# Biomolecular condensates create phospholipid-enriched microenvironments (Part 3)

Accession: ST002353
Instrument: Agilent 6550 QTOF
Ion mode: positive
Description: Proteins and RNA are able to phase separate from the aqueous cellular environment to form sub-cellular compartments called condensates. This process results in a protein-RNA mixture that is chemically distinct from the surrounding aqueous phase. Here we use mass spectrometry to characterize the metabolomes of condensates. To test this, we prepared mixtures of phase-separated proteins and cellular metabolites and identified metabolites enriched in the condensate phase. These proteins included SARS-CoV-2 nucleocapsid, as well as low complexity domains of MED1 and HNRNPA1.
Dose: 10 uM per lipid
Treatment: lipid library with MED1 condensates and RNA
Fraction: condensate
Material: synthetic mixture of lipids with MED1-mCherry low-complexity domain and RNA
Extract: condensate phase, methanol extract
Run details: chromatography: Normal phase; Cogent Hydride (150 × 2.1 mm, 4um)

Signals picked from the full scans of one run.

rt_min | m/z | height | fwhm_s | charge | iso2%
1.39 | 472.294 | 3.8e4 | 5 | - | -
1.39 | 648.336 | 3.7e4 | 5 | 1 | -
1.39 | 163.074 | 3.7e4 | 4 | - | -
1.39 | 561.487 | 3.7e4 | 4 | - | -
1.39 | 634.344 | 3.2e4 | 4 | - | -
1.39 | 624.303 | 3.0e4 | 5 | - | -
1.39 | 823.315 | 2.7e4 | 4 | - | -
1.39 | 614.314 | 2.7e4 | 5 | - | -
1.39 | 221.096 | 2.7e4 | 4 | - | -
1.39 | 358.979 | 2.6e4 | 4 | - | -
1.39 | 600.337 | 2.5e4 | 4 | - | -
1.39 | 329.153 | 2.5e4 | 4 | - | -
1.39 | 788.443 | 2.4e4 | 4 | - | -
1.39 | 575.298 | 2.2e4 | 4 | - | -
1.39 | 666.349 | 2.2e4 | 4 | - | -
1.39 | 560.305 | 2.1e4 | 6 | - | -
1.39 | 610.332 | 2.0e4 | 4 | - | -
1.39 | 105.032 | 1.9e4 | 4 | - | -
1.39 | 503.008 | 1.8e4 | 4 | - | -
1.39 | 660.306 | 1.6e4 | 4 | - | -
1.41 | 201.091 | 5.8e4 | 8 | - | -
1.41 | 503.256 | 5.5e4 | 7 | - | -
1.41 | 542.296 | 4.3e4 | 6 | - | -
1.41 | 619.386 | 3.3e4 | 9 | - | -
1.41 | 409.281 | 3.2e4 | 10 | - | -
1.41 | 456.295 | 3.0e4 | 10 | - | -
1.41 | 592.298 | 2.5e4 | 9 | - | -
1.41 | 133.100 | 2.3e4 | 4 | - | -
1.41 | 632.328 | 1.8e4 | 4 | - | -
1.42 | 519.334 | 5.7e4 | 7 | 1 | -
1.42 | 341.197 | 5.7e4 | 13 | - | -
1.42 | 389.196 | 3.9e4 | 5 | - | -
1.42 | 254.212 | 3.2e4 | 7 | - | -
1.42 | 390.209 | 2.2e4 | 5 | - | -
1.44 | 728.601 | 3.7e4 | 4 | - | -
1.44 | 824.630 | 2.3e4 | 5 | - | -
1.44 | 545.349 | 1.9e4 | 11 | - | -
1.46 | 191.143 | 4.4e4 | 7 | - | -
1.46 | 764.349 | 4.2e4 | 7 | - | -
1.46 | 173.133 | 3.9e4 | 7 | - | -
1.46 | 419.281 | 3.9e4 | 9 | - | -
1.46 | 321.316 | 3.8e4 | 9 | - | -
1.46 | 578.261 | 3.4e4 | 4 | - | -
1.46 | 673.660 | 3.2e4 | 5 | - | -
1.46 | 211.170 | 3.1e4 | 8 | - | -
1.46 | 193.159 | 2.7e4 | 7 | - | -
1.46 | 163.149 | 2.2e4 | 5 | - | -
1.46 | 242.176 | 2.0e4 | 6 | - | -
1.46 | 181.159 | 1.8e4 | 6 | - | -
1.46 | 438.216 | 1.8e4 | 8 | - | -
1.46 | 353.196 | 1.6e4 | 8 | - | -
1.47 | 334.311 | 6.1e4 | 10 | - | -
1.47 | 398.243 | 5.6e4 | 10 | - | -
1.47 | 418.389 | 5.1e4 | 5 | - | -
1.47 | 421.319 | 4.1e4 | 7 | - | -
1.47 | 214.181 | 4.0e4 | 7 | - | -
1.47 | 284.296 | 3.8e4 | 6 | - | -
1.47 | 242.212 | 2.7e4 | 11 | - | -
1.47 | 506.294 | 2.5e4 | 10 | - | -
1.47 | 312.326 | 1.7e4 | 4 | - | -
1.49 | 269.169 | 2.4e4 | 6 | - | -
1.49 | 302.197 | 2.2e4 | 9 | - | -
1.49 | 392.374 | 1.8e4 | 4 | - | -
1.49 | 313.237 | 1.8e4 | 10 | - | -
1.50 | 464.431 | 6.2e4 | 6 | - | -
1.50 | 281.103 | 5.7e4 | 7 | - | -
1.50 | 496.385 | 3.5e4 | 5 | - | -
1.50 | 190.124 | 3.5e4 | 8 | - | -
1.50 | 554.426 | 3.3e4 | 5 | - | -
1.50 | 438.270 | 3.1e4 | 6 | - | -
1.50 | 271.081 | 3.1e4 | 6 | - | -
1.50 | 606.295 | 2.9e4 | 6 | - | -
1.50 | 367.205 | 2.7e4 | 8 | - | -
1.50 | 356.281 | 2.7e4 | 5 | - | -
1.50 | 612.468 | 2.6e4 | 4 | - | -
1.50 | 554.354 | 2.4e4 | 5 | - | -
1.50 | 390.203 | 2.4e4 | 9 | - | -
1.50 | 256.264 | 2.4e4 | 5 | - | -
1.50 | 318.193 | 2.1e4 | 10 | - | -
1.50 | 578.314 | 2.0e4 | 11 | - | -
1.50 | 380.301 | 1.9e4 | 4 | - | -
1.50 | 612.393 | 1.8e4 | 4 | - | -
1.50 | 436.237 | 1.7e4 | 5 | - | -
1.50 | 227.128 | 1.7e4 | 25 | - | -
1.50 | 162.129 | 1.5e4 | 5 | - | -
1.50 | 348.292 | 1.5e4 | 5 | - | -
1.50 | 488.289 | 1.4e4 | 5 | - | -
1.52 | 369.172 | 6.4e4 | 7 | 1 | -
1.52 | 436.401 | 6.3e4 | 6 | - | -
1.52 | 642.444 | 5.9e4 | 6 | - | -
1.52 | 582.349 | 5.8e4 | 6 | - | -
1.52 | 392.228 | 5.5e4 | 6 | - | -
1.52 | 700.482 | 5.0e4 | 10 | - | -
1.52 | 359.207 | 4.7e4 | 11 | 1 | -
1.52 | 508.312 | 4.5e4 | 10 | 1 | -
1.52 | 332.281 | 4.1e4 | 5 | - | -
1.52 | 368.317 | 3.8e4 | 8 | 1 | -
1.52 | 476.266 | 3.3e4 | 6 | - | -
1.52 | 450.215 | 3.2e4 | 9 | - | -
1.52 | 758.525 | 3.2e4 | 4 | - | -
1.52 | 496.312 | 3.2e4 | 6 | - | -
1.52 | 297.242 | 3.1e4 | 17 | - | -
1.52 | 274.166 | 2.8e4 | 8 | - | -
1.52 | 379.206 | 2.8e4 | 5 | - | -
1.52 | 380.224 | 2.7e4 | 5 | - | -
1.52 | 281.249 | 2.6e4 | 12 | - | -
1.52 | 409.165 | 2.3e4 | 9 | - | -
1.52 | 522.288 | 2.2e4 | 6 | - | -
1.52 | 301.091 | 2.1e4 | 9 | - | -
1.52 | 445.389 | 2.0e4 | 4 | - | -
1.52 | 428.337 | 1.9e4 | 4 | - | -
1.52 | 464.249 | 1.8e4 | 7 | - | -
1.52 | 418.232 | 1.5e4 | 6 | - | -
1.52 | 122.098 | 1.2e4 | 7 | - | -
1.54 | 656.459 | 6.7e4 | 6 | 1 | -
1.54 | 352.234 | 5.6e4 | 6 | - | -
1.54 | 466.264 | 5.4e4 | 6 | 1 | -
1.54 | 191.180 | 4.9e4 | 7 | - | -
1.54 | 714.501 | 4.5e4 | 5 | 1 | -
1.54 | 397.296 | 4.5e4 | 6 | - | -
1.54 | 474.307 | 4.3e4 | 7 | - | -
1.54 | 422.385 | 4.2e4 | 6 | - | -
1.54 | 370.331 | 4.0e4 | 9 | - | -
1.54 | 232.135 | 3.3e4 | 10 | - | -
1.54 | 526.316 | 3.2e4 | 9 | - | -
1.54 | 772.542 | 2.9e4 | 5 | - | -
1.54 | 277.182 | 2.5e4 | 5 | - | -
1.54 | 522.326 | 2.3e4 | 6 | - | -
1.54 | 263.237 | 2.2e4 | 13 | - | -
1.54 | 353.232 | 2.0e4 | 9 | - | -
1.54 | 386.254 | 1.8e4 | 9 | - | -
1.54 | 279.233 | 1.8e4 | 25 | - | -
1.54 | 135.118 | 1.7e4 | 7 | - | -
1.54 | 272.151 | 1.7e4 | 7 | - | -
1.54 | 271.156 | 1.6e4 | 5 | - | -
1.54 | 425.139 | 1.6e4 | 7 | - | -
1.54 | 153.092 | 1.6e4 | 25 | - | -
1.54 | 93.070 | 1.5e4 | 4 | - | -
1.54 | 195.138 | 1.4e4 | 6 | - | -
1.54 | 334.191 | 1.3e4 | 6 | - | -
1.54 | 123.118 | 1.3e4 | 8 | - | -
1.54 | 524.307 | 1.3e4 | 5 | - | -
1.55 | 600.398 | 6.5e4 | 4 | 1 | -
1.55 | 377.220 | 6.4e4 | 5 | 1 | -
1.55 | 266.213 | 4.2e4 | 7 | - | -
1.55 | 113.060 | 3.3e4 | 17 | - | -
1.55 | 283.119 | 3.2e4 | 8 | - | -
1.55 | 368.230 | 3.2e4 | 5 | - | -
1.55 | 408.369 | 3.0e4 | 5 | - | -
1.55 | 452.284 | 2.9e4 | 9 | - | -
1.55 | 171.139 | 2.8e4 | 7 | - | -
1.55 | 366.300 | 2.4e4 | 10 | - | -
1.55 | 291.256 | 2.2e4 | 5 | - | -
1.55 | 468.277 | 1.9e4 | 8 | - | -
1.55 | 568.368 | 1.9e4 | 6 | - | -
1.55 | 151.098 | 1.8e4 | 4 | - | -
1.55 | 251.238 | 1.7e4 | 17 | - | -
1.55 | 301.205 | 1.7e4 | 4 | - | -
1.55 | 341.270 | 1.6e4 | 4 | - | -
1.55 | 335.187 | 1.6e4 | 8 | - | -
1.55 | 475.304 | 1.5e4 | 5 | - | -
1.55 | 257.171 | 1.5e4 | 4 | - | -
1.55 | 279.161 | 1.4e4 | 4 | - | -
1.55 | 239.130 | 1.3e4 | 6 | - | -
1.55 | 309.207 | 1.2e4 | 8 | - | -
1.55 | 335.221 | 1.2e4 | 5 | - | -
1.55 | 167.108 | 1.2e4 | 6 | - | -
1.57 | 380.339 | 6.7e4 | 5 | - | -
1.57 | 730.568 | 6.6e4 | 5 | - | -
1.57 | 290.162 | 6.4e4 | 8 | 1 | -
1.57 | 672.455 | 5.6e4 | 5 | 1 | -
1.57 | 788.609 | 4.2e4 | 5 | - | -
1.57 | 331.191 | 3.8e4 | 10 | - | -
1.57 | 372.348 | 3.0e4 | 6 | - | -
1.57 | 516.355 | 2.9e4 | 6 | - | -
1.57 | 846.651 | 2.8e4 | 4 | - | -
1.57 | 363.312 | 2.7e4 | 4 | - | -
1.57 | 256.228 | 2.6e4 | 16 | - | -
1.57 | 788.541 | 2.4e4 | 4 | - | -
1.57 | 220.171 | 2.3e4 | 17 | - | -
1.57 | 323.186 | 1.9e4 | 10 | - | -
1.57 | 97.065 | 1.9e4 | 24 | - | -
1.57 | 392.182 | 1.9e4 | 4 | - | -
1.57 | 372.239 | 1.7e4 | 9 | - | -
1.57 | 223.206 | 1.5e4 | 7 | - | -
1.57 | 332.203 | 1.5e4 | 6 | - | -
1.57 | 313.184 | 1.5e4 | 5 | - | -
1.57 | 731.501 | 1.4e4 | 4 | - | -
1.57 | 260.157 | 1.4e4 | 4 | - | -
1.57 | 269.212 | 1.3e4 | 9 | - | -
1.57 | 452.319 | 1.2e4 | 7 | - | -
1.59 | 466.411 | 6.8e4 | 5 | - | -
1.59 | 934.667 | 5.3e4 | 5 | 1 | -
1.59 | 992.710 | 3.8e4 | 4 | - | -
1.59 | 123.081 | 2.9e4 | 12 | - | -
1.59 | 328.214 | 2.8e4 | 10 | - | -
1.59 | 441.321 | 2.7e4 | 5 | - | -
1.59 | 336.202 | 2.6e4 | 9 | - | -
1.59 | 351.209 | 2.4e4 | 5 | - | -
1.59 | 360.312 | 2.3e4 | 4 | - | -
